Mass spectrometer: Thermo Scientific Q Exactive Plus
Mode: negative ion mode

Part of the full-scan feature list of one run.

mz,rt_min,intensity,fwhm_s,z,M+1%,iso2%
518.2764,7.83,8.5e5,3,1,31,6
564.2819,7.83,1.3e5,3,1,31,-
199.0979,7.83,1.1e5,4,-,-,-
581.2722,7.83,8.7e4,3,1,34,-
146.9661,7.85,6.0e5,12,-,-,-
277.1561,7.85,2.6e5,3,1,14,-
519.3331,7.85,8.9e4,3,1,32,-
343.1402,7.87,2.5e5,5,1,17,6
347.1502,7.87,2.4e5,3,1,20,-
301.1448,7.87,8.7e4,3,-,-,-
347.1140,7.88,9.3e5,3,1,21,2
410.1097,7.88,1.0e5,3,1,19,-
367.2131,7.89,2.8e5,4,1,23,-
247.1554,7.90,1.1e5,3,1,13,-
735.4025,7.92,5.7e5,3,1,35,8
271.1918,7.92,5.5e5,3,1,15,-
289.1660,7.92,3.8e5,3,1,14,-
209.0458,7.92,1.4e5,4,1,12,-
533.3125,7.92,1.3e5,4,1,31,-
366.2037,7.92,9.3e4,5,-,-,-
231.1240,7.93,5.1e5,3,1,10,-
609.1831,7.93,3.6e5,3,1,31,6
515.2994,7.93,8.3e4,4,1,27,-
264.1245,7.94,2.0e5,3,1,15,-
243.1240,7.94,1.5e5,4,1,16,-
375.1089,7.94,1.5e5,3,1,23,-
359.2080,7.94,1.0e5,24,1,21,-
387.1089,7.95,1.0e5,4,-,-,-
241.1085,7.95,1.9e5,4,1,13,-
828.4693,7.95,1.8e5,3,1,40,10
245.5651,7.98,1.7e5,9,2,22,-
825.4586,7.99,3.1e5,7,1,43,11
385.1442,7.99,1.1e5,3,1,19,-
392.1720,8.00,1.5e5,3,1,21,-
241.1450,8.00,9.0e4,4,1,14,-
457.1848,8.00,8.4e4,3,1,26,-
146.9661,8.01,6.0e5,6,-,-,-
378.1199,8.01,1.4e5,3,1,19,-
257.1400,8.01,1.1e5,6,1,14,-
307.1667,8.03,4.0e5,8,1,17,3
269.1035,8.03,3.6e5,3,1,12,-
487.2377,8.03,1.8e5,3,1,27,-
361.2237,8.03,1.4e5,14,1,21,-
237.0624,8.05,5.4e5,3,1,5,7
237.1248,8.05,2.1e5,4,1,13,-
331.1767,8.05,8.4e4,4,1,14,-
197.0822,8.06,6.1e5,4,1,10,-
345.1559,8.06,1.8e5,4,1,19,-
303.0878,8.06,1.0e5,4,1,15,-
341.1245,8.07,4.1e5,3,1,18,-
167.0715,8.07,3.6e5,4,1,8,-
779.4513,8.08,4.4e5,4,1,39,11
387.1301,8.08,1.1e5,3,1,18,-
386.1644,8.08,8.8e4,4,1,27,-
495.2604,8.09,3.3e5,3,1,30,6
299.1503,8.10,9.2e4,4,1,16,-
872.5219,8.11,1.6e5,3,1,42,14
146.9660,8.11,5.8e5,2,-,-,-
112.9857,8.12,9.7e5,20,-,-,-
445.1904,8.12,1.0e5,3,1,22,-
354.2401,8.13,2.4e5,3,1,19,-
599.2900,8.13,8.1e4,3,1,35,-
869.5111,8.14,2.5e5,6,1,45,14
308.1542,8.15,8.0e4,6,-,-,-
295.1554,8.17,8.6e4,3,1,15,-
424.1916,8.19,7.9e5,3,1,23,3
265.1085,8.19,5.8e5,3,1,14,-
373.0933,8.19,2.4e5,3,1,21,-
414.1198,8.22,5.3e5,4,1,25,4
299.0928,8.22,4.1e5,4,1,20,-
147.0453,8.22,3.5e5,4,1,7,-
375.1089,8.22,3.0e5,4,1,23,-
397.0908,8.22,2.5e5,4,1,21,-
365.0800,8.22,2.1e5,4,1,20,34
311.0929,8.22,1.8e5,3,1,21,-
659.2138,8.22,1.7e5,3,1,44,-
163.0402,8.22,1.7e5,4,1,11,11
383.1828,8.22,1.6e5,7,1,22,10
267.0878,8.22,9.5e4,3,-,-,-
428.1862,8.22,8.0e4,3,-,-,-
252.5730,8.23,4.3e5,9,2,22,-
209.0797,8.23,2.0e5,4,1,10,-
823.4789,8.24,4.3e5,3,1,41,12
259.1818,8.24,1.2e5,4,1,17,-
220.0981,8.25,7.3e5,4,1,12,-
146.9661,8.25,5.5e5,9,-,-,-
529.3387,8.25,1.5e5,6,-,-,-
916.5505,8.26,1.5e5,3,1,44,13
365.2082,8.26,1.2e5,3,1,23,-
173.0821,8.27,2.8e5,4,1,9,-
487.2376,8.27,1.2e5,3,1,29,-
277.1560,8.27,1.2e5,3,1,17,-
243.1240,8.28,4.3e5,4,1,14,-
496.2093,8.28,3.3e5,3,1,30,-
307.1667,8.28,2.9e5,4,1,16,-
335.1616,8.28,1.1e5,4,1,27,-
461.1855,8.29,4.1e5,3,1,23,-
495.2604,8.29,4.0e5,3,1,28,5
337.1773,8.29,3.4e5,4,-,-,-
518.2763,8.29,1.7e5,3,1,28,-
361.1297,8.29,9.9e4,3,1,21,-
255.1242,8.29,9.7e4,4,1,15,-
913.5399,8.30,2.3e5,6,1,43,12
135.0453,8.31,3.5e5,5,1,8,-
91.0554,8.31,1.6e5,4,-,-,-
231.1605,8.31,1.4e5,3,1,13,-
203.0329,8.31,1.3e5,4,-,-,-
280.9757,8.31,1.2e5,5,1,9,28
325.9734,8.31,8.7e4,5,1,14,-
331.1192,8.32,1.8e5,3,1,16,-
146.9661,8.33,6.3e5,6,-,-,-
355.1039,8.33,1.6e5,4,1,19,-
345.2286,8.33,1.2e5,15,1,20,-
269.1399,8.33,1.1e5,4,-,-,-
203.1292,8.33,8.0e4,3,-,-,-
245.1397,8.34,8.8e5,3,1,12,-
214.8803,8.34,2.4e5,190,-,-,-
442.1479,8.34,1.2e5,3,1,20,-
391.1402,8.34,9.4e4,3,1,24,-
500.2660,8.35,1.2e5,3,1,31,-
385.1508,8.36,3.7e5,3,1,18,-
295.1554,8.36,2.8e5,3,1,18,-
283.1191,8.37,2.1e5,4,1,16,-
238.0779,8.37,1.7e5,21,-,-,-
609.3299,8.37,1.1e5,5,1,39,10
867.5318,8.38,2.9e5,3,1,43,11
597.2746,8.39,1.4e5,10,1,36,-
345.0984,8.39,7.2e5,4,1,19,3
406.0785,8.39,3.2e5,3,1,20,-
431.1564,8.39,2.0e5,3,1,21,-
177.0196,8.39,1.3e5,3,-,-,-
960.5618,8.39,1.3e5,4,1,44,14
179.0352,8.39,1.1e5,4,-,-,-
133.0296,8.39,9.0e4,3,-,-,-
299.0929,8.39,8.8e4,4,1,18,-
345.1559,8.40,1.5e5,5,1,15,-
437.2550,8.42,1.3e5,3,1,28,-
343.2130,8.43,4.6e5,5,1,19,-
957.5507,8.43,2.0e5,6,1,51,-
498.2537,8.43,9.2e4,3,1,31,-
467.2771,8.44,8.4e4,4,1,27,-
417.1594,8.45,4.0e5,4,1,20,4
486.2537,8.45,1.6e5,3,1,29,-
477.2358,8.45,1.2e5,7,-,-,-
547.2954,8.45,8.3e4,3,1,35,-
337.1774,8.46,6.9e5,4,1,18,-
459.2255,8.46,3.4e5,9,-,-,-
367.2125,8.46,1.2e5,4,1,24,-
261.1613,8.46,1.1e5,4,1,16,-
305.1512,8.46,1.1e5,7,1,16,-
146.9662,8.47,5.9e5,6,-,-,-
312.1458,8.47,4.4e5,10,1,16,-
259.1819,8.47,1.7e5,9,1,19,-
303.1719,8.48,1.4e5,11,1,19,-
384.1780,8.48,1.2e5,11,1,17,-
321.1824,8.49,7.7e5,12,1,17,-
367.1878,8.49,6.7e5,12,1,20,4
273.1712,8.49,4.1e5,8,1,16,-
387.1851,8.49,3.4e5,3,1,22,-
460.2290,8.49,8.4e4,10,-,-,-
456.1638,8.51,1.2e5,3,1,20,-
911.5606,8.52,2.7e5,3,1,46,14
1004.5897,8.52,9.8e4,4,1,53,18
478.2534,8.53,3.3e5,3,-,-,-
523.2555,8.53,1.7e5,3,1,30,-
375.1090,8.53,8.7e4,4,1,19,-
392.0991,8.54,6.1e5,3,1,21,3
414.1207,8.54,2.4e5,3,1,22,-
147.0453,8.54,1.3e5,4,-,-,-
299.0929,8.54,1.2e5,3,1,18,-
163.0403,8.54,8.7e4,4,-,-,-
311.0929,8.54,8.2e4,4,1,20,-
397.0908,8.54,7.9e4,4,1,26,-
146.9661,8.54,6.0e5,4,-,-,-
635.3090,8.54,2.8e5,3,1,37,9
429.1957,8.56,1.3e5,5,1,24,-
1001.5786,8.56,2.0e5,6,1,43,16
255.0879,8.59,2.9e5,4,1,15,-
431.2114,8.59,1.3e5,4,1,21,-
459.1700,8.59,9.0e4,3,1,25,-
494.2074,8.59,8.9e4,3,1,25,-
337.1774,8.61,6.3e5,3,1,18,-
498.2252,8.61,4.1e5,3,1,26,6
429.1770,8.61,3.6e5,3,1,18,-
512.2693,8.61,1.7e5,3,1,31,-
399.1301,8.61,1.5e5,4,1,19,-
261.1612,8.61,1.4e5,4,1,15,-
293.1399,8.61,1.2e5,8,1,15,-
389.1830,8.61,8.6e4,4,-,-,-
146.9661,8.62,6.2e5,10,-,-,-
461.2411,8.62,8.6e4,4,1,23,-
533.3127,8.63,2.2e5,3,1,33,-
332.1410,8.63,8.1e4,3,-,-,-
1031.6265,8.64,9.8e5,3,1,51,16
305.1511,8.64,3.2e5,5,1,18,-
955.5713,8.64,2.2e5,3,1,48,14
357.1560,8.64,1.4e5,4,1,19,-
331.1192,8.64,1.1e5,6,1,20,-
1048.6175,8.64,8.5e4,3,1,49,18
475.1825,8.65,3.0e5,3,1,21,6
